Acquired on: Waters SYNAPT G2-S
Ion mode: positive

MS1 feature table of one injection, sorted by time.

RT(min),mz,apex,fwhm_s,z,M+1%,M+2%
3.77,445.2431,9.0e2,29,-,-,-
3.83,120.0446,4.6e3,17,-,-,-
3.83,476.1861,3.5e3,14,-,-,-
3.83,276.1791,3.2e3,21,-,-,-
3.83,124.0870,2.4e3,17,-,-,-
3.83,635.1341,1.9e3,45,-,-,-
3.83,493.2571,6.6e2,22,-,-,-
3.83,372.1941,6.5e2,29,-,-,-
3.91,427.2495,1.7e3,26,-,-,-
3.91,455.7611,1.6e3,26,-,-,-
3.91,438.2438,1.4e3,29,-,-,-
3.91,575.2780,1.1e3,42,-,-,-
3.91,268.9101,1.0e3,54,-,-,-
3.91,438.2360,8.5e2,21,-,-,-
3.97,180.0879,5.8e3,34,-,-,-
3.97,203.0523,4.5e3,79,-,-,-
3.97,475.2644,1.7e3,21,-,-,-
3.97,434.7343,1.7e3,12,-,-,-
3.97,414.2127,1.6e3,29,-,-,-
3.97,469.2388,9.6e2,33,-,-,-
3.97,586.2778,7.6e2,24,-,-,-
4.03,354.1838,7.3e3,24,-,-,-
4.03,152.0707,4.9e3,17,-,-,-
4.03,436.1287,3.6e3,17,-,-,-
4.03,399.1763,2.3e3,26,-,-,-
4.03,233.1574,1.8e3,17,-,-,-
4.03,530.7706,1.5e3,54,2,105,-
4.03,373.2064,1.4e3,46,-,-,-
4.03,191.9399,1.3e3,202,-,-,-
4.03,436.2296,1.2e3,21,-,-,-
4.03,385.2545,1.2e3,62,-,-,-
4.03,483.2581,1.0e3,21,-,-,-
4.03,151.9223,9.9e2,137,-,-,-
4.03,517.2685,6.9e2,43,-,-,-
4.11,520.6048,2.8e3,21,-,-,-
4.11,434.9676,2.2e3,17,-,-,-
4.11,430.2147,2.0e3,24,-,-,-
4.11,407.2277,1.7e3,17,-,-,-
4.11,515.2537,1.5e3,45,-,-,-
4.11,825.1051,1.5e3,33,-,-,-
